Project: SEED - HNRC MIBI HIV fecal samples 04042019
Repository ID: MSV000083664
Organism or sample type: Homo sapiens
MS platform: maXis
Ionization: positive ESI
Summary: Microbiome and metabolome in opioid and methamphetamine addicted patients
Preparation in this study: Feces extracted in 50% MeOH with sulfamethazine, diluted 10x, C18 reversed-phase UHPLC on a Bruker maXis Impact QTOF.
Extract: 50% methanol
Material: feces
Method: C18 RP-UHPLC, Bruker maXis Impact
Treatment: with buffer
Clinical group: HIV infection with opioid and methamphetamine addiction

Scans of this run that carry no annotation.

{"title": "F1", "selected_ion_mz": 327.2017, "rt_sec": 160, "peak_list": [[72.0820,0.03],[89.0608,1.00],[90.0639,0.06],[91.0565,0.07],[119.0503,0.11],[120.0809,0.11],[129.1029,0.05],[133.0862,0.40],[136.0765,0.41],[166.0918,0.03],[171.9879,0.07],[177.1095,0.07],[204.1019,0.03],[210.1151,0.04]]}

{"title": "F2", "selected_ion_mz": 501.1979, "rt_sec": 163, "peak_list": [[129.1007,0.07],[261.1313,0.05],[305.1589,0.07],[307.0841,0.15],[325.0939,0.12],[331.1796,0.05],[349.1854,0.04],[351.1071,0.09],[369.1224,0.07],[393.2113,0.42],[394.2133,0.09],[395.1351,0.04],[413.1427,0.05],[501.1994,1.00]]}

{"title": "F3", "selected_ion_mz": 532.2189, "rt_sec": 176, "peak_list": [[86.0981,0.05],[120.0807,0.05],[129.1031,0.09],[173.1283,0.05],[265.0860,0.04],[275.0922,0.07],[276.0937,0.05],[297.1148,0.05],[325.1068,0.08],[458.1166,0.05],[473.1429,1.00],[474.1498,0.28],[475.1511,0.05],[532.2210,0.12]]}

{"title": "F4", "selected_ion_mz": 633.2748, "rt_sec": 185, "peak_list": [[84.0826,0.07],[86.0975,0.06],[129.1015,0.08],[136.0771,0.07],[307.0859,0.10],[325.0930,0.08],[351.1137,0.06],[395.1362,0.06],[457.1714,0.08],[481.2621,0.06],[525.2889,0.24],[526.2880,0.07],[615.2728,0.11],[633.2770,1.00]]}

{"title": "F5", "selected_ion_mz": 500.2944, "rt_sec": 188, "peak_list": [[72.0809,0.04],[84.0824,0.05],[86.0965,0.04],[102.0551,0.03],[110.0715,0.05],[120.0810,0.05],[129.1021,0.15],[136.0770,0.05],[143.1169,0.03],[171.1156,0.03],[200.1417,0.05],[201.1234,0.10],[497.2349,1.00],[498.2383,0.48]]}

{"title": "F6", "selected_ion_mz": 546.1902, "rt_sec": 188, "peak_list": [[84.0825,0.04],[86.0973,0.05],[129.1019,0.11],[136.0771,0.04],[201.1232,0.06],[233.0715,0.07],[277.0952,0.09],[403.0951,0.38],[404.0980,0.08],[453.2003,0.06],[481.2622,1.00],[482.2667,0.13],[497.2264,0.38],[498.2326,0.13]]}

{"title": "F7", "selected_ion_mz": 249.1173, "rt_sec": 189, "peak_list": [[100.9918,0.35],[119.0018,0.20],[139.0521,0.31],[145.0177,0.94],[150.1282,0.35],[161.0651,0.46],[163.0291,0.73],[183.0783,0.33],[189.0428,1.00],[205.0906,0.20],[207.0549,0.70],[227.1042,0.25],[233.0706,0.97],[249.1189,0.38]]}

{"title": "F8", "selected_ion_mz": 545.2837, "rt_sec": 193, "peak_list": [[86.0967,0.08],[120.0826,0.13],[126.0882,0.04],[129.1029,0.16],[136.0741,0.08],[187.1104,0.04],[201.1231,0.12],[226.1553,0.05],[229.1531,0.04],[230.0777,0.06],[385.0854,0.13],[403.0951,1.00],[404.0984,0.21],[405.0939,0.05]]}

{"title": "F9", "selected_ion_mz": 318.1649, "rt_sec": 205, "peak_list": [[89.0605,0.84],[120.0854,0.36],[133.0863,0.65],[145.0182,0.64],[189.0436,0.71],[190.0451,0.26],[207.0539,0.36],[233.0746,0.68],[251.0810,0.58],[277.0953,0.67],[278.0961,0.30],[315.1542,0.30],[315.6603,1.00],[316.1641,0.53]]}

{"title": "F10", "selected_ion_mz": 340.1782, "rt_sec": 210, "peak_list": [[89.0605,1.00],[133.0867,0.79],[161.0678,0.12],[177.1127,0.26],[189.0460,0.15],[233.0690,0.25],[234.0724,0.14],[251.0796,0.13],[277.0979,0.18],[303.1390,0.12],[315.6588,0.13],[337.6713,0.38],[338.1720,0.13],[340.1761,0.77]]}

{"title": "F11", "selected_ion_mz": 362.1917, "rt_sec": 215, "peak_list": [[89.0602,0.66],[120.0805,0.04],[133.0866,0.44],[134.0889,0.06],[177.1126,0.27],[207.0539,0.05],[221.1351,0.05],[233.0716,0.07],[277.0978,0.07],[303.1435,0.05],[315.6574,0.04],[337.6674,0.05],[359.6855,0.08],[362.1901,1.00]]}

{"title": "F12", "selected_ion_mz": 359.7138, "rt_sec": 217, "peak_list": [[89.0604,1.00],[102.0678,0.21],[120.0800,0.22],[133.0881,0.18],[144.0774,0.26],[177.1125,0.17],[181.0210,0.38],[217.0993,0.17],[233.0708,0.24],[301.1199,0.22],[331.1663,0.18]]}

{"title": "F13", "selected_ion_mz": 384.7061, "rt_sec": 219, "peak_list": [[89.0602,0.43],[90.0661,0.05],[129.1029,0.03],[131.0692,0.03],[133.0864,0.40],[134.0898,0.03],[144.0780,0.04],[177.1124,0.23],[178.1142,0.05],[221.1368,0.03],[287.1472,0.03],[381.6983,0.03],[382.2104,0.03],[384.7066,1.00]]}

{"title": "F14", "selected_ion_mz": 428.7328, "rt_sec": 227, "peak_list": [[89.0607,0.32],[129.1028,0.02],[133.0862,0.34],[134.0906,0.05],[144.0776,0.10],[166.0899,0.02],[177.1122,0.15],[217.1061,0.02],[221.1383,0.04],[287.1467,0.02],[331.1711,0.02],[425.7267,0.06],[426.2224,0.04],[428.7321,1.00]]}

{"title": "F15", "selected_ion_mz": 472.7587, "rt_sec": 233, "peak_list": [[89.0605,0.18],[131.0711,0.02],[133.0865,0.23],[134.0886,0.03],[144.0772,0.06],[166.0901,0.03],[177.1122,0.19],[178.1167,0.01],[221.1390,0.05],[331.1691,0.01],[435.2174,0.02],[469.7487,0.06],[470.2541,0.03],[472.7580,1.00]]}

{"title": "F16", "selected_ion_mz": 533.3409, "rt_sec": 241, "peak_list": [[87.0449,0.05],[89.0606,0.75],[102.0681,0.12],[124.0810,0.12],[131.0706,0.06],[133.0863,1.00],[134.0896,0.06],[144.0773,0.34],[146.0941,0.05],[155.0997,0.08],[166.0900,0.15],[177.1124,0.58],[188.1032,0.06],[221.1386,0.16]]}

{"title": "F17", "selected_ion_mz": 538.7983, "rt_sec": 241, "peak_list": [[89.0603,0.10],[133.0863,0.16],[134.0903,0.01],[144.0771,0.09],[166.0902,0.03],[177.1125,0.09],[178.1167,0.01],[188.1040,0.01],[221.1393,0.03],[287.1456,0.01],[479.2457,0.01],[535.7895,0.02],[536.2896,0.01],[538.7980,1.00]]}

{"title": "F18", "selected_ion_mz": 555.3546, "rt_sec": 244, "peak_list": [[80.0554,0.06],[87.0453,0.05],[89.0604,0.63],[102.0684,0.09],[124.0807,0.12],[131.0715,0.05],[133.0862,1.00],[144.0771,0.32],[146.0941,0.06],[155.0995,0.08],[166.0905,0.16],[177.1125,0.55],[188.1029,0.08],[221.1384,0.14]]}

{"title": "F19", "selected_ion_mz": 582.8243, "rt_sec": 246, "peak_list": [[89.0607,0.13],[133.0864,0.19],[134.0900,0.01],[144.0773,0.10],[166.0904,0.05],[177.1124,0.11],[178.1172,0.01],[188.1030,0.02],[221.1387,0.04],[287.1467,0.01],[569.3159,0.01],[579.3089,0.01],[579.8155,0.03],[582.8241,1.00]]}

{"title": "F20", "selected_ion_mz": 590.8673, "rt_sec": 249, "peak_list": [[89.0605,0.06],[133.0864,0.09],[166.0872,0.03],[177.1117,0.04],[343.1653,0.57],[344.1729,1.00],[345.1795,0.46],[346.1825,0.05],[468.2489,0.19],[469.2558,0.19],[470.2648,0.79],[471.2675,0.07]]}

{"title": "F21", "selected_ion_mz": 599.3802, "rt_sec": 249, "peak_list": [[126.0919,0.02],[133.0866,0.03],[166.0870,0.04],[180.1019,0.02],[345.1812,0.33],[346.1846,0.41],[347.1875,0.06],[470.2651,0.30],[471.2682,1.00],[472.2710,0.21],[473.2739,0.03],[595.3495,0.03],[596.3518,0.86],[597.3546,0.29]]}

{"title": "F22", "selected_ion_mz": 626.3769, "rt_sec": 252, "peak_list": [[89.0603,0.20],[102.0676,0.09],[124.0811,0.06],[133.0863,0.29],[144.0770,0.03],[146.0941,0.05],[155.0986,0.04],[177.1130,0.09],[468.2478,0.04],[478.9890,0.04],[541.0118,0.11],[622.0277,0.04],[623.0316,1.00],[624.0355,0.27]]}

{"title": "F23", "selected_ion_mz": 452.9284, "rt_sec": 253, "peak_list": [[89.0605,0.94],[133.0860,1.00],[144.0778,0.40],[152.0605,0.10],[156.0772,0.12],[166.0903,0.35],[177.1120,0.40],[188.1034,0.14],[189.0466,0.10],[221.1396,0.21],[233.0694,0.09],[331.1746,0.09],[419.2262,0.11],[450.3000,0.17]]}

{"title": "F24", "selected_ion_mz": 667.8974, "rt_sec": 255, "peak_list": [[87.0424,0.07],[89.0607,0.47],[102.0676,0.18],[124.0807,0.14],[133.0864,1.00],[144.0768,0.10],[146.0942,0.09],[155.1007,0.13],[166.0905,0.15],[177.1120,0.36],[178.1134,0.05],[188.1039,0.06],[210.1146,0.07],[221.1364,0.08]]}

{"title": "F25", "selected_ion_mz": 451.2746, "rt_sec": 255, "peak_list": [[89.0609,0.05],[100.0770,0.02],[128.0712,0.17],[129.0728,0.03],[133.0858,0.05],[140.1074,0.02],[161.1326,0.03],[255.2120,0.02],[273.2219,0.03],[430.3320,1.00],[431.3357,0.52],[432.3403,0.08]]}

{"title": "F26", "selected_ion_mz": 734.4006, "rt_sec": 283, "peak_list": [[86.0976,0.09],[120.0807,0.16],[129.1020,0.19],[159.0876,0.05],[186.1220,0.07],[199.1032,0.06],[215.1415,0.09],[223.1042,0.07],[243.1375,0.05],[734.4044,1.00]]}

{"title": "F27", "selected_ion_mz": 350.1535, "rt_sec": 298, "peak_list": [[126.0915,0.13],[165.0493,0.52],[166.0867,1.00],[167.0913,0.16],[196.0537,0.06],[207.1010,0.06],[225.0679,0.06],[290.1313,0.25]]}

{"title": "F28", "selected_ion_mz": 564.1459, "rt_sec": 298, "peak_list": [[110.0725,0.04],[133.0899,0.03],[136.0749,0.05],[446.1253,0.05],[503.1353,0.07],[505.1321,0.50],[506.1354,0.16],[507.1340,0.06],[562.1556,0.04],[564.1464,1.00]]}

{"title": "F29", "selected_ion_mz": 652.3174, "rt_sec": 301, "peak_list": [[86.0984,0.04],[110.0734,0.05],[120.0823,0.03],[126.0922,0.04],[129.0994,0.04],[169.1027,0.03],[384.1274,0.06],[402.1517,0.35],[403.1526,0.11],[509.2241,0.06],[527.2338,1.00],[528.2355,0.39],[529.2385,0.08],[652.3131,0.04]]}

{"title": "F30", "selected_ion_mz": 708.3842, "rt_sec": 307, "peak_list": [[120.0809,0.05],[129.1033,0.14],[133.0856,0.05],[158.0955,0.05],[159.0948,0.12],[169.1001,0.04],[186.1254,0.09],[409.2091,0.04],[506.2354,0.04],[553.2657,0.06],[607.3832,1.00],[608.3824,0.44],[609.3837,0.05],[633.2930,0.06]]}

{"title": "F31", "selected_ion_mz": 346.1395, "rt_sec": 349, "peak_list": [[120.9288,0.03],[136.9230,1.00],[138.9190,0.07],[154.9342,0.47],[156.9300,0.04],[172.9447,0.34],[190.9534,0.08],[192.8792,0.03],[225.1625,0.03],[243.1600,0.03],[305.1126,0.08],[323.1266,0.08],[324.1250,0.02],[341.1301,0.05]]}

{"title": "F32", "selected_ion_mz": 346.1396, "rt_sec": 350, "peak_list": [[136.9229,1.00],[138.9184,0.07],[154.9342,0.47],[156.9301,0.02],[172.9450,0.22],[174.9453,0.03],[190.9547,0.07],[225.1552,0.05],[243.1638,0.04],[261.1766,0.03],[305.1133,0.08],[323.1193,0.08],[341.1333,0.09]]}

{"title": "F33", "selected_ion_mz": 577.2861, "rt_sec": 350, "peak_list": [[142.9409,0.20],[311.1291,1.00],[312.1333,0.12],[313.1281,0.06],[329.1394,0.03]]}

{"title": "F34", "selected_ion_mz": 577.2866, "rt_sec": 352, "peak_list": [[89.0608,0.02],[133.0897,0.02],[142.9411,0.26],[311.1302,1.00],[312.1326,0.13],[313.1260,0.06],[329.1407,0.04]]}

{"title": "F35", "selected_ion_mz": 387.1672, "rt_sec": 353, "peak_list": [[136.9232,1.00],[138.9207,0.05],[154.9342,0.49],[172.9443,0.41],[190.9571,0.15],[192.8805,0.04],[261.1759,0.06],[290.8500,0.05],[305.1112,0.24],[308.8585,0.03],[323.1226,0.20],[341.1333,0.26],[342.1358,0.05],[359.1436,0.06]]}

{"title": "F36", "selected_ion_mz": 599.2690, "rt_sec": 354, "peak_list": [[142.9402,0.18],[144.9398,0.02],[311.1296,1.00],[312.1321,0.18],[313.1280,0.13],[314.1695,0.02],[329.1414,0.04],[599.2698,0.07]]}

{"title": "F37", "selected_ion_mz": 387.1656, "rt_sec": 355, "peak_list": [[136.9231,1.00],[154.9341,0.54],[155.9350,0.03],[172.9439,0.28],[190.9545,0.10],[192.8819,0.04],[225.1537,0.03],[243.1683,0.04],[272.8405,0.03],[305.1119,0.19],[323.1219,0.18],[341.1334,0.27],[342.1420,0.03],[359.1455,0.06]]}

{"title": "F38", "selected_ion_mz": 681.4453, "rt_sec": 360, "peak_list": [[133.0885,0.03],[293.2232,0.04],[311.1291,0.04],[357.2823,0.04],[358.2859,0.03],[413.2726,0.12],[414.2729,0.05],[415.2858,1.00],[416.2905,0.30],[417.2916,0.03],[433.2978,0.11],[632.3825,0.07],[632.8826,0.05],[681.4420,0.04]]}

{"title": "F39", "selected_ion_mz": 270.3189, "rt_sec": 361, "peak_list": [[85.1015,0.02],[102.1298,0.02],[184.2099,0.03],[186.2242,0.25],[187.2264,0.03],[270.3189,1.00]]}

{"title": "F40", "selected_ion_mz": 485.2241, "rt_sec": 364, "peak_list": [[85.1029,0.02],[95.0875,0.03],[98.9863,0.04],[155.0125,0.06],[167.9827,0.03],[184.0751,0.03],[299.2607,0.38],[300.2653,0.07],[311.1325,0.03],[312.2557,0.04],[405.2665,1.00],[406.2704,0.28],[407.2693,0.03],[423.1953,0.06]]}

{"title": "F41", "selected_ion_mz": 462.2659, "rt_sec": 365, "peak_list": [[89.0626,0.33],[120.9673,0.16],[121.0651,0.42],[133.0885,0.41],[165.0927,0.63],[205.1614,0.47],[249.1870,0.49],[299.2621,0.67],[359.2109,0.25],[401.2091,0.18],[419.2201,1.00],[420.2220,0.31],[459.3521,0.63],[460.3556,0.30]]}

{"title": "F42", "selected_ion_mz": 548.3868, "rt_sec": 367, "peak_list": [[89.0619,0.25],[121.0664,0.36],[133.0889,0.71],[147.0810,0.28],[165.0932,0.45],[177.1142,0.26],[205.1613,0.56],[233.0740,0.28],[249.1897,0.60],[431.2824,0.19],[465.2603,0.37],[531.3613,0.25],[545.2167,1.00],[546.2192,0.46]]}

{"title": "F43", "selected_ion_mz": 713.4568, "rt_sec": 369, "peak_list": [[89.0618,0.01],[133.0888,0.01],[177.1158,0.01],[713.4570,1.00]]}

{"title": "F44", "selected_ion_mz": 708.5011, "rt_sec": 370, "peak_list": [[87.0463,0.11],[89.0621,0.44],[131.0729,0.13],[133.0887,1.00],[134.0927,0.08],[175.0999,0.18],[177.1154,0.49],[178.1197,0.05],[221.1419,0.14],[259.2111,0.07],[265.1686,0.06],[309.1955,0.05],[691.4710,0.06],[708.4981,0.10]]}

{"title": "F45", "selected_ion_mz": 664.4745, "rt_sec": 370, "peak_list": [[87.0463,0.10],[89.0620,0.53],[131.0730,0.13],[133.0883,1.00],[134.0915,0.06],[175.1000,0.15],[177.1153,0.48],[221.1429,0.12],[259.2084,0.07],[522.3184,0.13],[525.2964,0.05],[569.3267,0.05],[647.4426,0.06],[664.4763,0.05]]}

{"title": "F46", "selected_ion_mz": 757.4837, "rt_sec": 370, "peak_list": [[89.0615,0.01],[133.0888,0.01],[177.1148,0.01],[757.4835,1.00]]}

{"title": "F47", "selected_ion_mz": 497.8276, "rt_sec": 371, "peak_list": [[89.0623,0.75],[102.0705,0.16],[133.0890,1.00],[147.0838,0.49],[173.1004,0.15],[177.1160,0.41],[191.1109,0.25],[305.1633,0.20],[349.1912,0.26],[393.2172,0.27],[437.2453,0.36],[451.2403,0.15],[481.2719,0.38],[495.2661,0.27]]}

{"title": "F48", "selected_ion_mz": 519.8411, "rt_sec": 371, "peak_list": [[89.0624,0.65],[102.0706,0.13],[124.0836,0.14],[133.0890,1.00],[144.0800,0.14],[147.0838,0.38],[177.1161,0.44],[191.1108,0.19],[305.1635,0.13],[349.1900,0.19],[393.2169,0.22],[437.2444,0.29],[481.2720,0.32],[495.2662,0.18]]}

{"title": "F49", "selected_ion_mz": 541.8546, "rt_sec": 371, "peak_list": [[89.0623,0.65],[102.0702,0.14],[124.0837,0.13],[133.0891,1.00],[144.0804,0.19],[147.0839,0.31],[177.1161,0.46],[191.1109,0.15],[349.1914,0.16],[393.2180,0.19],[437.2441,0.22],[481.2716,0.31],[525.2983,0.29],[539.2939,0.19]]}

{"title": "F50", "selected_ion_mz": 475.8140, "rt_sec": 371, "peak_list": [[87.0465,0.13],[89.0623,0.88],[102.0696,0.13],[133.0891,1.00],[147.0837,0.70],[173.0995,0.20],[177.1159,0.35],[191.1109,0.37],[261.1357,0.12],[305.1622,0.24],[349.1908,0.24],[393.2173,0.31],[437.2456,0.41],[451.2398,0.20]]}

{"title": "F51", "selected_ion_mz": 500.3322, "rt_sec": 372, "peak_list": [[89.0623,0.82],[133.0891,1.00],[147.0840,0.60],[177.1161,0.40],[191.1109,0.24],[305.1632,0.24],[349.1905,0.30],[393.2176,0.35],[437.2454,0.48],[451.2399,0.17],[481.2725,0.44],[495.2661,0.34],[497.2966,0.27],[497.8000,0.19]]}

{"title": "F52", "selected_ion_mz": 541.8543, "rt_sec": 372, "peak_list": [[89.0622,0.70],[102.0701,0.15],[133.0889,1.00],[144.0799,0.19],[147.0838,0.31],[177.1159,0.43],[191.1104,0.16],[221.1425,0.13],[349.1907,0.14],[393.2168,0.18],[437.2438,0.21],[481.2711,0.33],[525.2986,0.31],[539.2932,0.17]]}

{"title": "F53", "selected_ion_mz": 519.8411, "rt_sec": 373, "peak_list": [[89.0620,0.59],[124.0835,0.12],[133.0887,1.00],[144.0798,0.16],[147.0834,0.31],[173.1002,0.12],[177.1157,0.42],[191.1100,0.16],[259.2112,0.13],[349.1889,0.20],[393.2167,0.24],[437.2445,0.26],[481.2708,0.36],[495.2667,0.16]]}

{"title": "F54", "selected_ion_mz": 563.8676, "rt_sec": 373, "peak_list": [[89.0622,0.58],[102.0702,0.14],[124.0835,0.13],[133.0890,1.00],[144.0800,0.23],[147.0837,0.21],[166.0939,0.20],[177.1159,0.51],[221.1429,0.15],[393.2171,0.18],[437.2446,0.20],[481.2708,0.27],[525.2982,0.32],[539.2931,0.15]]}

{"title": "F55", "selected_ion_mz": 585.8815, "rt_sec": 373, "peak_list": [[89.0622,0.63],[133.0889,1.00],[144.0799,0.23],[147.0837,0.18],[166.0935,0.18],[177.1160,0.49],[221.1429,0.15],[393.2170,0.15],[437.2442,0.20],[481.2722,0.23],[525.2996,0.29],[539.2931,0.12],[569.3257,0.30],[583.3206,0.14]]}

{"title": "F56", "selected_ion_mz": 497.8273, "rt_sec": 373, "peak_list": [[89.0622,0.69],[133.0888,1.00],[144.0797,0.22],[147.0833,0.37],[173.0993,0.13],[177.1162,0.48],[191.1100,0.22],[305.1643,0.21],[349.1904,0.24],[393.2162,0.30],[437.2440,0.40],[451.2372,0.16],[481.2714,0.47],[495.2652,0.27]]}

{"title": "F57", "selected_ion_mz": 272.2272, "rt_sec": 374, "peak_list": [[67.0562,0.05],[71.0889,0.05],[81.0718,0.11],[83.0875,0.03],[85.1039,0.06],[90.0576,1.00],[91.0601,0.04],[93.0706,0.02],[95.0879,0.27],[97.1045,0.02],[109.1041,0.08],[123.1216,0.05],[183.1767,0.05],[270.3203,0.02]]}

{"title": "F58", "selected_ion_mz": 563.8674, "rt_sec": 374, "peak_list": [[89.0622,0.32],[133.0888,0.59],[144.0802,0.16],[147.0834,0.13],[166.0934,0.10],[177.1157,0.29],[221.1425,0.08],[294.2095,1.00],[295.2136,0.15],[349.1891,0.08],[393.2177,0.11],[437.2448,0.15],[481.2710,0.17],[525.2976,0.21]]}

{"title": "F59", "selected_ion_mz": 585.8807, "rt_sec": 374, "peak_list": [[89.0624,0.63],[133.0887,1.00],[144.0803,0.26],[147.0835,0.20],[166.0937,0.21],[177.1155,0.59],[188.1073,0.14],[221.1427,0.18],[316.1918,0.58],[393.2158,0.17],[437.2448,0.21],[481.2703,0.25],[525.2976,0.31],[569.3246,0.29]]}

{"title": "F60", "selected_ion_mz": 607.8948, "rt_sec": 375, "peak_list": [[89.0621,0.56],[133.0887,1.00],[144.0799,0.28],[147.0838,0.16],[166.0935,0.19],[177.1158,0.48],[188.1066,0.13],[221.1424,0.15],[316.1918,0.15],[437.2447,0.16],[481.2705,0.25],[525.2983,0.27],[569.3265,0.33],[583.3182,0.13]]}
